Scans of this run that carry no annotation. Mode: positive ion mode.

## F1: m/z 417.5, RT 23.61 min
165.0 8
166.0 6
189.0 21
233.1 6
243.3 7
261.5 6
265.5 19
329.5 7
345.6 4
357.4 16
359.4 9
399.5 78
400.6 9
417.6 100

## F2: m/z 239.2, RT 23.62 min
88.8 47
132.8 100
151.0 8
177.1 21
195.1 11
221.1 3

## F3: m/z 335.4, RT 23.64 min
133.0 23
151.0 3
177.1 14
184.8 4
195.1 100
229.2 7
291.3 3

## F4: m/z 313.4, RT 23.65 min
90.2 8
112.0 15
173.1 5
174.9 15
193.2 14
210.9 7
242.1 13
268.4 85
271.3 10
295.4 100
296.5 34
313.5 59

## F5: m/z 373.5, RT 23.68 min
163.0 16
166.4 45
185.1 8
188.1 78
198.9 22
209.9 15
220.7 10
232.0 41
247.4 10
287.2 19
305.1 29
311.4 13
313.5 11
327.3 14
331.0 38
332.5 17
343.2 11
355.3 100

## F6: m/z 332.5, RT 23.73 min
116.9 4
118.9 36
212.2 51
214.2 11
240.3 100

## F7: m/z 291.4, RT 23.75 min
88.8 16
133.0 38
150.9 100
229.2 10

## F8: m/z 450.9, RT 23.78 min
133.0 5
165.9 11
188.1 28
210.1 29
232.2 26
243.2 7
254.1 18
265.2 12
276.2 7
287.3 21
298.1 4
309.2 14
329.3 4
331.2 5
333.3 7
373.3 100
377.4 9
437.5 5

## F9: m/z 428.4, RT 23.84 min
133.0 6
166.0 16
188.1 16
199.0 4
210.1 30
232.2 21
243.0 4
254.1 24
265.1 9
276.1 5
287.2 17
309.2 11
327.4 5
331.2 4
333.3 5
351.2 100
377.4 7
419.4 4

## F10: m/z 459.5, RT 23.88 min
309.3 3
373.3 12
374.0 4
401.4 10
450.5 100
451.4 9
459.6 67

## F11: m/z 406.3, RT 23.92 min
133.0 5
143.9 4
166.0 6
188.2 22
210.2 29
232.1 31
243.1 6
254.2 12
265.3 7
276.2 7
285.2 5
287.2 10
307.2 3
309.2 10
329.2 100
331.1 4
384.6 4
393.3 7

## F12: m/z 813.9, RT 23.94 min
813.2 11
813.8 100

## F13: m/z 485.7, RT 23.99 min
221.1 7
266.4 7
304.1 4
310.3 4
315.4 9
328.3 16
366.7 7
395.1 7
396.3 8
417.5 5
419.4 7
422.6 26
443.5 4
445.5 4
449.5 17
467.9 51
468.6 100
485.4 7

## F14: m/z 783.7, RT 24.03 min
301.5 4
305.2 5
391.5 1
453.1 4
501.8 1
570.7 5
647.4 8
679.7 3
687.9 8
696.0 6
716.9 2
723.5 11
725.7 6
737.9 2
760.3 6
765.8 11
769.8 13
783.7 100

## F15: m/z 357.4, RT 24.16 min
129.1 2
189.1 2
217.1 4
231.1 1
267.0 3
268.9 22
280.3 15
285.3 2
286.8 1
289.1 3
296.6 2
300.8 3
311.7 4
315.2 11
321.1 2
330.0 4
340.2 2
357.4 100

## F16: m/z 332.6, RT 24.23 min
119.0 44
212.2 47
214.3 14
240.3 100
241.4 10

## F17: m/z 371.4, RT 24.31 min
108.9 3
129.0 4
133.0 11
177.0 8
221.3 8
228.0 3
253.0 3
268.4 12
280.5 6
287.3 5
313.4 11
315.2 9
325.2 11
337.1 6
353.4 26
355.1 31
362.1 11
371.5 100

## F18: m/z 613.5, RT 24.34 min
175.1 12
177.1 13
221.2 22
223.3 14
243.2 40
265.2 26
287.1 43
309.0 31
349.2 9
353.3 20
371.3 17
397.5 15
415.2 8
459.4 100
481.6 11
525.4 44
569.5 28
613.5 98

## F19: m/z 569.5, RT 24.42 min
177.0 31
195.4 5
198.9 14
221.1 29
223.1 8
243.1 43
265.3 20
287.2 49
309.3 21
327.4 27
353.2 10
371.4 21
393.4 10
415.4 100
481.5 26
482.5 6
525.6 41
569.7 33

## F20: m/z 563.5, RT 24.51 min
227.3 2
263.0 1
358.8 1
393.1 5
427.2 2
457.7 1
459.5 1
487.3 2
496.4 1
503.3 13
506.8 5
519.6 5
520.5 2
521.5 6
535.6 1
536.4 1
545.7 11
563.5 100

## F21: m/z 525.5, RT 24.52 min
161.1 3
177.0 29
199.1 9
221.2 19
243.2 24
265.2 13
283.3 10
287.2 34
309.3 12
327.3 11
353.4 5
371.4 100
437.4 23
481.4 21
525.6 6

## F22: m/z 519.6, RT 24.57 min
151.9 1
207.2 3
221.1 6
259.0 3
281.3 28
298.6 2
355.7 2
405.5 2
429.4 2
447.6 2
457.4 4
459.1 3
473.5 10
475.3 3
482.9 2
501.8 4
503.1 8
519.6 100

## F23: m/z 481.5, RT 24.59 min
155.1 4
177.0 28
199.0 18
221.0 16
239.2 6
243.2 18
265.2 7
283.2 7
287.2 34
309.1 7
327.2 100
393.4 20
437.4 15

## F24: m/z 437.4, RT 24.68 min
133.0 30
177.0 31
195.2 8
199.0 11
221.1 6
239.2 7
243.2 24
265.1 6
283.3 100
287.2 22
349.4 11
393.3 12

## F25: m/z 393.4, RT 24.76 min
132.9 38
150.9 6
154.9 3
177.0 10
195.1 5
198.9 9
221.1 7
239.2 100
243.2 19
287.2 16
349.3 9

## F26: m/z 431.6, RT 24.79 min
173.1 1
229.3 4
261.1 4
341.1 2
343.2 19
361.0 2
363.0 4
371.3 8
372.5 3
399.6 5
403.9 2
406.7 1
413.5 12
414.5 8
431.5 100

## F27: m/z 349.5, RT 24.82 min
132.9 26
151.1 7
177.0 16
195.1 100
198.8 4
243.1 12

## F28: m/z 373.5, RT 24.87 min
118.6 2
187.0 3
215.2 8
227.4 1
240.5 13
245.1 2
248.1 3
267.1 2
305.3 3
313.3 4
331.6 10
355.0 4
357.5 14
373.5 100

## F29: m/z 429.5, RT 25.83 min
149.0 2
163.1 3
165.1 17
189.2 8
205.1 5
275.3 4
301.4 3
341.2 69
342.1 6
401.5 7
402.4 2
411.5 2
429.5 100

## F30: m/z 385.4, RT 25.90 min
175.1 5
213.2 3
226.1 5
242.1 6
245.2 11
257.3 4
260.2 4
284.3 6
285.4 3
300.6 7
321.6 5
339.7 6
341.1 16
342.2 8
343.3 5
344.0 5
367.2 12
385.6 100

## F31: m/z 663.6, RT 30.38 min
495.4 13
551.5 72
607.0 9
607.6 100
648.8 5

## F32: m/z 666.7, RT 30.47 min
367.4 22
398.2 7
496.5 14
497.3 38
553.7 46
554.6 89
608.2 6
609.5 45
610.5 100
637.0 10
640.3 4
667.0 55

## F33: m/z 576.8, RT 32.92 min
245.3 7
355.0 12
467.2 4
478.4 4
517.5 38
518.7 5
531.5 6
537.9 100
541.1 9

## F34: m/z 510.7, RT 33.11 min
239.3 13
240.0 12
248.1 15
299.5 10
343.5 23
360.3 24
401.4 19
406.8 22
415.2 13
422.8 56
425.5 19
455.8 100
464.4 9
466.4 20
467.8 58
468.6 21
476.2 36
492.7 9

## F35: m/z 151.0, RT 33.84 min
80.9 12
89.0 8
94.9 52
97.9 4
107.0 13
109.1 31
109.9 35
110.9 87
122.9 33
123.9 18
133.1 29
134.1 20
135.0 6
136.0 4
151.1 100

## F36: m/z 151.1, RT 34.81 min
80.8 4
94.9 4
97.0 5
106.9 3
107.9 3
108.9 18
109.9 36
110.9 78
123.0 27
123.9 17
132.9 13
134.0 14
136.1 5
150.9 100

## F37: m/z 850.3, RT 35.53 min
655.8 100
656.9 9
735.0 6
735.9 3
750.1 100
750.9 10
755.3 4
830.4 3
835.5 16
840.6 3

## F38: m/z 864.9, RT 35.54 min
655.9 4
670.7 100
671.5 8
735.5 4
749.9 4
764.4 44
765.0 99
770.0 5
845.3 9
847.6 4
849.8 7
850.5 4

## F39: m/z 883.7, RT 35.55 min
689.5 7
690.2 7
779.3 28
779.9 13
783.8 10
785.3 4
788.8 11
844.3 4
850.0 3
856.2 4
864.4 100
866.5 10
868.9 11

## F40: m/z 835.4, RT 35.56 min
626.5 5
641.3 100
720.6 7
735.1 46
735.7 89
760.1 5
760.8 3
820.6 4
821.4 4

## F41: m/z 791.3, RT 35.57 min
597.1 95
597.7 16
676.6 11
691.1 49
691.8 44
715.9 100
716.7 42
723.0 12
728.6 10
761.5 32
764.9 29
771.5 69
774.1 12
775.6 18
776.4 39
777.3 30
779.0 16
780.0 10

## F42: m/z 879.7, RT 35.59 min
670.7 13
685.0 34
685.6 60
779.0 12
779.7 100
859.7 4
864.5 5
865.4 3

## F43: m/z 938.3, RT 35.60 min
659.5 8
681.6 11
682.7 4
693.8 3
714.5 15
715.1 13
809.2 3
823.8 7
838.1 100
838.9 19
879.8 5
898.8 9
899.4 8
906.2 5
909.0 11
918.4 22
919.2 7
923.3 38

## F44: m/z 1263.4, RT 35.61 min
950.4 5
972.2 100
973.0 11
1113.4 77

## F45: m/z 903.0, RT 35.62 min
709.3 23
776.8 22
783.4 14
786.7 14
788.2 31
802.6 46
803.6 26
808.7 44
817.5 20
863.9 50
864.6 21
873.3 39
879.6 37
882.6 35
883.6 100
887.8 56
888.7 18
903.0 13

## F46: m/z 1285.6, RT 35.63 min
972.1 4
994.2 100
995.0 9
1135.4 69
1136.1 10

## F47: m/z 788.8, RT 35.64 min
544.9 5
546.8 9
550.7 4
552.9 5
554.6 13
556.7 10
604.8 16
612.9 6
614.9 4
662.7 54
668.7 25
670.7 70
672.7 92
720.6 100
728.7 20
730.7 64
764.6 7
774.5 5

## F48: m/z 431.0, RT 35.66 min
196.9 23
198.9 14
254.9 7
256.9 9
312.8 28
314.8 77
371.2 100
372.5 8
373.2 76

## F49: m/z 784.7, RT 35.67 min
432.9 5
434.8 3
548.8 13
550.7 15
552.7 8
608.7 8
610.8 3
664.7 16
666.6 96
668.6 100
724.6 21
726.6 40

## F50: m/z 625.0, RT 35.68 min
388.9 7
390.8 21
392.8 7
429.2 3
489.0 6
492.8 5
498.9 7
505.0 17
506.8 100
507.5 6
508.7 99
557.0 17
564.5 5
565.2 3
566.7 21
567.4 6

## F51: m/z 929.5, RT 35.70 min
693.2 14
694.7 17
808.8 16
811.0 23
812.9 37
860.7 19
867.8 14
871.1 22
883.7 13
890.4 16
893.9 13
897.7 16
900.0 61
905.5 30
906.3 13
909.5 100
910.3 23
914.8 89

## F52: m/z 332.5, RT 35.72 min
116.9 6
118.8 70
212.2 100
214.2 22
240.3 26

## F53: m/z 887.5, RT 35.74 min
750.9 34
761.0 34
788.4 19
801.0 18
818.9 44
841.7 22
845.3 24
857.3 27
858.1 35
864.6 100
867.6 66
868.7 48
870.1 51
872.1 53
873.2 47
875.5 74
877.6 32
887.8 20

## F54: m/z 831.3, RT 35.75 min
695.1 74
733.8 48
762.8 78
784.7 50
790.5 42
800.1 55
800.8 41
801.5 44
804.8 59
806.8 51
812.6 64
813.7 52
815.0 64
816.5 62
819.0 91
821.3 49
822.0 75
831.7 100

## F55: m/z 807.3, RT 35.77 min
255.3 39
588.0 60
666.6 38
671.4 73
706.3 77
719.8 38
738.8 38
747.3 59
749.4 47
762.6 39
763.5 60
768.3 42
782.3 53
783.9 58
788.7 100
793.5 47
800.8 58
807.0 61

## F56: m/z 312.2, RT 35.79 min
190.1 16
228.1 27
240.4 14
244.0 21
252.7 12
253.3 32
266.1 19
268.0 23
269.2 14
270.6 78
271.2 100
284.1 23
285.2 18
290.6 13
294.4 91
295.3 15
297.2 16
300.3 13

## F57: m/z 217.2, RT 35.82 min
143.0 3
171.0 17
176.1 4
189.0 100
196.7 4
199.0 16

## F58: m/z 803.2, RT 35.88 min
384.8 28
543.3 77
665.7 25
666.8 39
688.9 25
700.5 44
710.6 23
744.1 80
745.6 34
756.6 29
759.8 24
760.6 35
766.3 28
780.1 34
781.4 29
789.4 76
796.1 86
803.6 100

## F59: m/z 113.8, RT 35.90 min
93.3 100
102.2 11
113.8 91

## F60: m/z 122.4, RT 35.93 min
78.9 16
79.6 13
81.8 94
93.9 46
95.0 31
101.2 27
101.8 53
103.8 79
110.4 14
113.8 100

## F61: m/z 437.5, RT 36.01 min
251.1 6
262.2 19
285.4 4
315.9 27
339.2 12
369.3 3
396.2 100
397.4 6
414.2 5
416.9 30
417.8 7
420.3 21
421.5 4
437.5 35

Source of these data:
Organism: Actaea racemosa
MS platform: LTQ XL
Preparation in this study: Plant material and supplements extracted; some extracts fractionated by water-methanol steps; analysed by LC-MS/MS on an LTQ XL.
Sample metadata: material: root extract
Study: Analysis of botanicals and botanical supplements by LC-MS/MS-based molecular networking: approaches for annotating plant metabolites and authentication
